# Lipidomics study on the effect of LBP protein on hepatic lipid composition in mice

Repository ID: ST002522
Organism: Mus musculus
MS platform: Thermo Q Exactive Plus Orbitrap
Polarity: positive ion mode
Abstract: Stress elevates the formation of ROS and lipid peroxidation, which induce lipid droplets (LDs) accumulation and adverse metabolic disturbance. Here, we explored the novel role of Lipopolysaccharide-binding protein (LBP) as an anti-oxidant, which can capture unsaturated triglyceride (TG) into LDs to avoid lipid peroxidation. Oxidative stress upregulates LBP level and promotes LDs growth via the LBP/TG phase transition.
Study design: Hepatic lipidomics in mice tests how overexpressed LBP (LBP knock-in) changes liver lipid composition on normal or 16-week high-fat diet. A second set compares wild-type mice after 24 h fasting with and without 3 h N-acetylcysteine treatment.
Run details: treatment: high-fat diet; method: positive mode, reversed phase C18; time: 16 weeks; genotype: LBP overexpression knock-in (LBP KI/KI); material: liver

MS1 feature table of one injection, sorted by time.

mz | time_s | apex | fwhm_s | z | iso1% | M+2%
900.5648 | 426 | 8.0e4 | 5 | - | - | -
288.9232 | 427 | 7.6e5 | 331 | - | - | -
818.5952 | 429 | 8.0e4 | 12 | - | - | -
372.8837 | 430 | 8.1e4 | 140 | - | - | -
802.5421 | 431 | 2.2e5 | 8 | 1 | 50 | -
806.5586 | 431 | 2.0e5 | 7 | - | - | -
341.2702 | 431 | 8.3e4 | 340 | - | - | -
828.5584 | 433 | 2.8e5 | 8 | 1 | 53 | -
424.8987 | 433 | 1.5e5 | 207 | - | - | -
838.5636 | 434 | 8.6e5 | 7 | 1 | 57 | 16
843.5188 | 434 | 5.0e5 | 7 | 1 | 46 | -
339.2908 | 434 | 4.7e5 | 8 | 1 | 18 | -
385.2752 | 434 | 2.6e5 | 7 | - | - | -
865.5010 | 434 | 2.4e5 | 7 | 1 | 53 | -
821.5361 | 434 | 2.4e5 | 7 | 1 | 35 | -
798.5687 | 434 | 1.3e5 | 8 | 1 | 42 | -
866.5938 | 434 | 8.4e4 | 7 | - | - | -
356.9109 | 435 | 1.8e5 | 320 | - | - | -
878.5738 | 439 | 1.9e5 | 7 | 1 | 59 | -
608.4684 | 439 | 1.1e5 | 7 | - | - | -
842.5936 | 439 | 8.4e4 | 10 | - | - | -
442.3558 | 441 | 2.0e5 | 7 | - | - | -
1394.7827 | 441 | 1.8e5 | 7 | 1 | 75 | -
1372.8012 | 442 | 2.9e5 | 7 | 1 | 74 | 36
830.5585 | 442 | 1.8e5 | 7 | - | - | -
806.5587 | 444 | 3.4e5 | 10 | - | - | -
573.9027 | 444 | 1.6e5 | 7 | - | - | -
513.8447 | 444 | 1.5e5 | 7 | - | - | -
429.3746 | 444 | 1.4e5 | 5 | - | - | -
902.8203 | 444 | 1.2e5 | 11 | 1 | 51 | -
880.8362 | 444 | 1.1e5 | 29 | 1 | 58 | -
554.8721 | 444 | 1.1e5 | 8 | - | - | -
853.8086 | 444 | 8.6e4 | 26 | - | - | -
556.5327 | 449 | 1.2e5 | 6 | - | - | -
1169.7221 | 449 | 1.1e5 | 6 | 1 | 62 | -
778.5423 | 450 | 1.0e6 | 8 | 1 | 47 | -
1153.7265 | 450 | 1.8e5 | 7 | 1 | 61 | -
819.5187 | 450 | 1.6e5 | 7 | - | - | -
800.5237 | 450 | 1.1e5 | 6 | - | - | -
469.3312 | 450 | 9.7e4 | 15 | - | - | -
1175.7098 | 450 | 8.9e4 | 6 | - | - | -
814.5636 | 452 | 3.1e5 | 7 | 1 | 41 | -
361.2753 | 452 | 1.1e5 | 7 | - | - | -
675.5478 | 453 | 3.1e5 | 7 | 1 | 42 | -
366.3747 | 453 | 1.8e5 | 6 | - | - | -
611.3683 | 453 | 1.4e5 | 5 | - | - | -
599.5071 | 453 | 1.0e5 | 5 | - | - | -
382.4064 | 453 | 9.9e4 | 6 | - | - | -
780.5573 | 455 | 6.2e5 | 8 | 1 | 48 | -
590.4846 | 455 | 3.9e5 | 7 | 1 | 34 | -
900.5640 | 455 | 3.4e5 | 7 | 1 | 61 | -
905.5203 | 455 | 1.9e5 | 7 | 1 | 57 | -
623.5071 | 455 | 1.8e5 | 7 | - | - | -
788.5480 | 455 | 1.7e5 | 5 | - | - | -
340.3590 | 455 | 1.1e5 | 7 | - | - | -
380.2155 | 455 | 8.5e4 | 90 | - | - | -
462.1488 | 456 | 1.1e6 | 9 | 1 | 38 | 25
445.1222 | 456 | 4.3e5 | 9 | 1 | 43 | 27
368.3539 | 456 | 1.2e5 | 7 | - | - | -
883.5365 | 456 | 9.7e4 | 5 | - | - | -
927.5012 | 456 | 9.7e4 | 5 | - | - | -
854.5737 | 457 | 2.4e6 | 7 | 1 | 61 | 18
876.5562 | 457 | 3.5e5 | 7 | 1 | 49 | -
670.2460 | 457 | 1.3e5 | 5 | - | - | -
826.5398 | 459 | 5.1e5 | 10 | 1 | 48 | 18
894.5279 | 459 | 9.8e4 | 10 | 1 | 58 | -
790.5631 | 461 | 4.5e5 | 7 | 1 | 49 | 12
337.2750 | 461 | 2.9e5 | 7 | - | - | -
795.5186 | 461 | 2.7e5 | 7 | 1 | 59 | -
817.5006 | 461 | 1.6e5 | 7 | - | - | -
773.5367 | 461 | 1.4e5 | 6 | - | - | -
830.4991 | 464 | 5.4e5 | 10 | 1 | 49 | 19
701.5630 | 464 | 4.3e5 | 7 | 1 | 42 | -
723.5455 | 464 | 9.7e4 | 5 | - | - | -
808.5164 | 466 | 1.8e6 | 10 | 1 | 49 | 13
780.5576 | 466 | 5.9e5 | 8 | 1 | 54 | -
852.4806 | 466 | 2.7e5 | 10 | 1 | 49 | -
534.4881 | 466 | 1.6e5 | 8 | 1 | 50 | -
704.5261 | 466 | 1.2e5 | 10 | - | - | -
874.4617 | 466 | 9.9e4 | 12 | 1 | 58 | -
216.9238 | 466 | 9.1e4 | 175 | - | - | -
846.4655 | 466 | 8.5e4 | 7 | - | - | -
362.9277 | 467 | 9.1e4 | 173 | - | - | -
227.2015 | 468 | 8.9e4 | 36 | - | - | -
430.9158 | 468 | 8.0e4 | 133 | - | - | -
776.5833 | 468 | 7.7e4 | 11 | - | - | -
440.8717 | 468 | 7.7e4 | 196 | - | - | -
754.5420 | 470 | 1.6e6 | 7 | 1 | 46 | 12
278.8945 | 470 | 1.2e5 | 321 | - | - | -
776.5241 | 471 | 1.9e5 | 7 | 1 | 58 | -
834.5327 | 471 | 1.7e5 | 8 | - | - | -
295.9578 | 471 | 9.9e4 | 250 | - | - | -
232.1171 | 472 | 9.3e4 | 149 | - | - | -
859.5367 | 474 | 2.0e6 | 6 | 1 | 45 | 13
903.5009 | 474 | 1.3e6 | 6 | 1 | 50 | 16
438.5051 | 474 | 7.3e5 | 6 | 1 | 30 | -
897.4858 | 474 | 4.3e5 | 6 | 1 | 53 | -
971.4889 | 474 | 3.2e5 | 7 | 1 | 59 | -
905.5946 | 474 | 3.0e5 | 11 | 1 | 36 | -
965.4724 | 474 | 2.7e5 | 6 | 1 | 42 | -
